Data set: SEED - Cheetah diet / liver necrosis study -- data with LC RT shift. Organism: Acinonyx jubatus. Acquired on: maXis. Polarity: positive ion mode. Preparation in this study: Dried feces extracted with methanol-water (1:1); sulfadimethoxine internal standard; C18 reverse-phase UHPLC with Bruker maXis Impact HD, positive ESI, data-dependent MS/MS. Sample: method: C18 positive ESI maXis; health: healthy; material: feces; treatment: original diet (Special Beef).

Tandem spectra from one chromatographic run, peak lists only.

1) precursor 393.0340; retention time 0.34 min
110.9751 [4%], 138.9704 [9%], 156.9807 [100%], 157.9838 [5%], 174.9915 [83%], 193.0020 [44%], 211.0122 [4%], 256.9970 [4%], 275.0072 [24%], 293.0183 [10%]

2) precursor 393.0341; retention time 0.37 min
110.9748 [3%], 138.9703 [9%], 156.9809 [100%], 157.9841 [4%], 174.9913 [82%], 193.0026 [46%], 211.0119 [4%], 256.9966 [4%], 275.0081 [26%], 293.0185 [7%]

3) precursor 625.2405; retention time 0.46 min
331.9537 [2%], 393.9725 [4%], 455.9851 [3%], 475.9963 [3%], 477.9908 [5%], 540.0070 [14%], 541.0070 [3%], 558.0155 [5%], 622.0292 [100%], 623.0320 [27%]

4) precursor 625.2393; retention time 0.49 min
393.9700 [3%], 413.9808 [2%], 415.9737 [2%], 455.9872 [3%], 475.9946 [3%], 477.9890 [6%], 540.0057 [12%], 558.0179 [3%], 622.0282 [100%], 623.0305 [25%]

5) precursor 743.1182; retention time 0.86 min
105.0701 [16%], 122.0959 [20%], 477.9955 [2%], 540.0100 [5%], 622.0304 [100%], 623.0304 [22%], 644.0117 [3%]

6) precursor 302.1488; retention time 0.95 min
115.0083 [5%], 148.0762 [19%], 180.0814 [21%], 197.1083 [11%], 243.1124 [100%], 244.1164 [11%]

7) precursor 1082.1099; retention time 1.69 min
144.0810 [100%], 145.0835 [15%], 161.1074 [39%], 162.1099 [5%]

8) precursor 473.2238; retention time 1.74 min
116.0691 [9%], 166.0506 [4%], 195.0769 [48%], 196.0771 [7%], 223.0396 [4%], 223.0709 [100%], 224.0764 [11%], 260.1461 [4%], 294.1456 [11%], 322.1395 [7%]

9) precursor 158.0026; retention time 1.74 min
71.9291 [6%], 72.9357 [6%], 91.0555 [6%], 103.0535 [7%], 115.0535 [11%], 117.0651 [12%], 118.0649 [3%], 143.0733 [29%], 144.0805 [100%], 155.0623 [4%]

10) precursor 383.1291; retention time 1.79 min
130.0629 [5%], 159.0920 [9%], 189.0491 [4%], 221.0146 [41%], 223.0290 [100%], 224.0313 [6%], 225.0254 [38%], 226.0240 [6%], 239.0245 [16%], 241.0366 [17%]

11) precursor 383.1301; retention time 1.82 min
136.0757 [5%], 159.0912 [12%], 221.0147 [54%], 222.0246 [6%], 223.0275 [100%], 224.0319 [14%], 225.0273 [53%], 239.0253 [15%], 241.0300 [14%], 243.0374 [10%]

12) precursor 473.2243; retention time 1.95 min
116.0708 [14%], 161.0717 [3%], 195.0767 [60%], 196.0785 [9%], 213.0869 [4%], 223.0711 [100%], 224.0748 [16%], 241.0848 [5%], 294.1447 [9%], 322.1415 [8%]

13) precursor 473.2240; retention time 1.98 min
116.0711 [11%], 161.0689 [2%], 179.0837 [3%], 195.0769 [62%], 196.0778 [8%], 213.0879 [4%], 223.0717 [100%], 224.0759 [19%], 294.1436 [11%], 322.1404 [9%]

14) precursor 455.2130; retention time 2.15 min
116.0685 [7%], 161.0721 [4%], 167.0812 [3%], 195.0766 [62%], 196.0789 [7%], 223.0714 [100%], 224.0747 [17%], 232.1428 [4%], 294.1451 [15%], 322.1364 [6%]

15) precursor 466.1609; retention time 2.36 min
127.0874 [23%], 169.0958 [51%], 201.0715 [28%], 240.1699 [20%], 257.2010 [13%], 298.0722 [14%], 323.1523 [13%], 355.1233 [17%], 448.1521 [14%], 466.1614 [100%]

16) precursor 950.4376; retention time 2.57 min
231.1317 [4%], 233.1300 [15%], 261.1238 [6%], 558.2803 [13%], 690.3227 [18%], 691.3210 [9%], 787.3709 [8%], 818.3900 [19%], 819.4053 [5%], 950.4371 [100%]

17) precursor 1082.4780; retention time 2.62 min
558.2803 [7%], 655.3315 [11%], 690.3256 [7%], 787.3823 [13%], 818.3818 [7%], 822.3599 [15%], 823.3578 [7%], 950.4171 [16%], 951.4315 [10%], 1082.4735 [100%]

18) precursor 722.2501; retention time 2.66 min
132.0667 [3%], 133.0503 [5%], 177.0547 [100%], 178.0576 [12%], 273.0756 [5%], 291.0860 [4%], 309.0970 [34%], 310.1003 [6%], 441.1383 [10%], 573.1850 [3%]

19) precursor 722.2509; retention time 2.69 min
133.0502 [4%], 145.0286 [4%], 177.0542 [100%], 178.0596 [11%], 273.0781 [4%], 291.0867 [4%], 309.0973 [44%], 310.0987 [9%], 441.1395 [9%], 573.1855 [4%]

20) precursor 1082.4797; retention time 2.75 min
233.1254 [5%], 261.1262 [5%], 787.3763 [5%], 788.3817 [5%], 818.4012 [5%], 822.3598 [10%], 823.3618 [7%], 950.4323 [18%], 951.4377 [7%], 1082.4768 [100%]

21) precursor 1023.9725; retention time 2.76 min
295.1290 [15%], 408.1764 [100%], 409.1818 [25%], 861.4212 [53%], 861.9161 [31%], 862.4197 [20%], 862.9170 [14%], 942.4455 [22%], 942.9508 [21%], 943.4611 [13%]

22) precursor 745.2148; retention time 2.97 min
147.0772 [1%], 173.0906 [2%], 177.0546 [9%], 309.0957 [3%], 310.0984 [2%], 381.0959 [1%], 613.1830 [4%], 614.1792 [2%], 685.1965 [1%], 745.2178 [100%]

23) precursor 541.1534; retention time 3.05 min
84.0818 [9%], 116.0706 [16%], 129.0984 [7%], 136.0767 [7%], 155.0819 [9%], 173.0947 [6%], 177.0561 [13%], 230.1164 [6%], 272.1563 [6%], 541.1509 [100%]

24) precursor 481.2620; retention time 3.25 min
86.0968 [8%], 120.0807 [14%], 129.1037 [9%], 136.0737 [6%], 156.0804 [7%], 173.0921 [10%], 184.0746 [8%], 187.1047 [10%], 223.0685 [6%], 481.2631 [100%]

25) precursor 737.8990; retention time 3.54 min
70.0659 [8%], 129.1034 [6%], 133.0607 [5%], 173.0905 [6%], 189.0872 [9%], 211.1444 [7%], 213.0846 [15%], 230.1134 [100%], 231.1165 [15%], 564.3098 [9%]

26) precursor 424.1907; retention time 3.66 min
120.0829 [11%], 124.0762 [15%], 159.0926 [7%], 180.1017 [100%], 181.1035 [14%], 233.0768 [8%], 303.1708 [13%], 329.2046 [9%], 341.1149 [11%], 377.1351 [9%]

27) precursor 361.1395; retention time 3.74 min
146.0989 [7%], 166.0857 [11%], 180.1035 [9%], 204.0626 [12%], 206.1178 [100%], 207.1230 [12%], 218.1170 [15%], 235.1440 [19%], 273.1258 [10%], 359.1561 [7%]

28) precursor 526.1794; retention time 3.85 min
369.1713 [5%], 387.1823 [14%], 405.1954 [8%], 423.2053 [5%], 485.1529 [50%], 486.1580 [14%], 487.1605 [6%], 503.1647 [100%], 504.1671 [29%], 521.1794 [5%]

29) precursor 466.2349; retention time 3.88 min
120.0807 [4%], 156.0760 [3%], 212.1324 [3%], 271.1444 [3%], 285.1610 [22%], 286.1659 [2%], 343.1666 [18%], 344.1741 [100%], 345.1776 [13%], 346.1853 [2%]

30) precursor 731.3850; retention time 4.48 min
145.0486 [11%], 245.1517 [18%], 271.1680 [17%], 335.2398 [30%], 353.2471 [100%], 354.2532 [29%], 371.2590 [47%], 372.2586 [10%], 389.2686 [31%], 390.2718 [12%]

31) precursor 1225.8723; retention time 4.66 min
355.2643 [85%], 356.2676 [22%], 373.2747 [100%], 374.2779 [26%], 375.2810 [4%], 391.2854 [20%], 392.2885 [5%], 799.5734 [5%], 817.5839 [9%], 818.5869 [5%]

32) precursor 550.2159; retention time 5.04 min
395.2256 [29%], 411.2209 [60%], 413.2346 [46%], 429.2312 [95%], 447.2429 [83%], 493.1918 [24%], 509.1921 [71%], 511.2017 [47%], 527.1979 [100%], 529.2066 [42%]

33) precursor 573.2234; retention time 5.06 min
142.9369 [4%], 164.9207 [4%], 166.0853 [23%], 180.1002 [4%], 283.0607 [14%], 430.1272 [6%], 448.1390 [100%], 449.1413 [27%], 450.1473 [6%], 571.2574 [3%]

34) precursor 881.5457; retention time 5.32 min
337.2509 [5%], 339.2707 [4%], 355.2647 [100%], 356.2675 [29%], 357.2785 [55%], 358.2823 [13%], 373.2741 [66%], 374.2786 [16%], 375.2820 [4%], 391.2860 [3%]

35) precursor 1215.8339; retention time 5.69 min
437.2670 [1%], 805.5352 [2%], 821.5215 [2%], 822.5339 [1%], 823.5413 [100%], 824.5444 [53%], 825.5474 [16%], 826.5466 [4%], 827.5398 [2%], 1215.8340 [2%]

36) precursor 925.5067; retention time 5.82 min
141.0189 [4%], 145.0489 [9%], 217.1910 [4%], 405.3500 [9%], 406.3536 [4%], 423.3628 [34%], 424.3624 [12%], 567.4058 [4%], 922.0114 [100%], 923.0165 [24%]

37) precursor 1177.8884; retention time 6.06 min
339.2693 [13%], 357.2801 [100%], 358.2832 [53%], 359.2862 [7%], 375.2903 [36%], 376.2937 [10%], 767.5834 [6%], 785.5940 [27%], 786.5975 [16%], 787.6013 [4%]

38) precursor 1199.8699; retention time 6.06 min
357.2809 [1%], 415.2835 [100%], 416.2869 [26%], 417.2899 [4%], 433.2940 [12%], 434.2980 [3%], 608.4214 [1%], 807.5764 [18%], 808.5800 [10%], 809.5815 [3%]

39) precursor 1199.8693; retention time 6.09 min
413.2672 [9%], 414.2704 [2%], 415.2831 [100%], 416.2867 [26%], 417.2897 [4%], 433.2937 [12%], 434.2974 [3%], 807.5757 [16%], 808.5791 [9%], 809.5820 [3%]

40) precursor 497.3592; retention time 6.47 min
86.0951 [5%], 107.0858 [5%], 125.0015 [5%], 161.1296 [4%], 184.0734 [100%], 185.0765 [6%], 201.1635 [4%], 313.2742 [4%], 457.3693 [4%], 497.3617 [29%]

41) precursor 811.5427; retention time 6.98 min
217.1967 [5%], 399.3286 [41%], 400.3306 [5%], 811.5381 [100%]

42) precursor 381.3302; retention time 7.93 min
111.0361 [21%], 113.0150 [4%], 127.0320 [13%], 129.0480 [35%], 145.0443 [9%], 311.1873 [6%], 363.3198 [14%], 364.3268 [7%], 365.3000 [9%], 381.3301 [100%]

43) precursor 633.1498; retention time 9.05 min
223.0627 [3%], 286.0126 [3%], 287.0034 [3%], 299.0704 [3%], 343.0189 [3%], 355.0703 [4%], 356.0720 [5%], 357.0693 [11%], 631.4592 [3%], 633.1517 [100%]

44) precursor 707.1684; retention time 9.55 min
223.0650 [1%], 281.0474 [1%], 285.0065 [1%], 299.0695 [2%], 355.0700 [2%], 356.0732 [3%], 357.0589 [2%], 359.0256 [1%], 431.0834 [2%], 707.1700 [100%]

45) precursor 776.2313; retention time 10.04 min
223.0620 [19%], 281.0519 [18%], 285.0100 [14%], 299.0620 [31%], 355.0684 [100%], 356.0700 [29%], 357.0665 [27%], 359.0311 [34%], 371.1025 [20%], 429.0852 [16%]

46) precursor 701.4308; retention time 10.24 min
123.0408 [6%], 137.0581 [5%], 198.8588 [5%], 209.0786 [6%], 235.0954 [4%], 699.0050 [5%], 699.3804 [5%], 699.4795 [5%], 699.5399 [5%], 701.4310 [100%]

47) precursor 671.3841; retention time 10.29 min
123.0421 [12%], 195.0973 [9%], 209.0749 [8%], 221.1187 [7%], 237.1083 [6%], 277.1397 [7%], 293.1354 [9%], 669.3499 [8%], 669.4194 [49%], 671.3835 [100%]

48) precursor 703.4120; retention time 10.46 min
123.0393 [9%], 483.2296 [19%], 645.3712 [16%], 646.3802 [10%], 671.3854 [100%], 672.3824 [39%], 673.3899 [13%], 685.3942 [16%], 686.4078 [9%], 703.4116 [45%]

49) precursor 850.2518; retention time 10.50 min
223.0645 [22%], 281.0521 [18%], 299.0623 [29%], 355.0716 [100%], 356.0702 [31%], 357.0696 [16%], 359.0305 [19%], 371.1003 [51%], 373.0940 [14%], 429.0902 [21%]

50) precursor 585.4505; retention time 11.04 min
123.0412 [2%], 158.9622 [2%], 193.0823 [2%], 237.1098 [4%], 253.1005 [3%], 295.1479 [3%], 311.1478 [3%], 529.3907 [6%], 582.3793 [3%], 585.4490 [100%]

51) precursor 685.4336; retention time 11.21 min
90.9759 [6%], 123.0412 [5%], 137.0563 [4%], 216.9249 [7%], 223.0924 [5%], 226.9523 [7%], 237.1125 [6%], 253.1035 [5%], 683.4317 [5%], 685.4346 [100%]

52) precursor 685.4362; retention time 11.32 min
685.4356 [100%]

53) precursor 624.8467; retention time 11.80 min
80.9484 [6%], 90.9762 [8%], 158.9637 [25%], 216.9202 [10%], 226.9513 [30%], 477.9853 [7%], 540.0055 [11%], 621.4211 [7%], 622.0291 [100%], 623.0299 [18%]

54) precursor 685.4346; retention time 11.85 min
123.0420 [4%], 158.9650 [3%], 216.9207 [10%], 226.9518 [6%], 227.9541 [2%], 237.1104 [3%], 251.1190 [3%], 343.2204 [3%], 683.4390 [4%], 685.4355 [100%]

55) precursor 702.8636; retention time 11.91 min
90.9772 [17%], 132.9866 [8%], 156.9875 [7%], 158.9642 [43%], 226.9511 [100%], 227.9554 [9%], 294.9449 [10%], 298.9735 [8%], 362.9266 [9%], 699.6257 [8%]

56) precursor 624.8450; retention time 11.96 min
90.9767 [6%], 158.9620 [12%], 216.9221 [17%], 217.0770 [4%], 226.9495 [21%], 477.9867 [3%], 540.0057 [9%], 558.0230 [4%], 622.0280 [100%], 623.0312 [15%]

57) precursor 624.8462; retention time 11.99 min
90.9781 [5%], 123.0414 [3%], 158.9635 [12%], 216.9221 [11%], 226.9512 [20%], 540.0052 [17%], 558.0176 [4%], 621.4066 [4%], 622.0286 [100%], 623.0349 [16%]
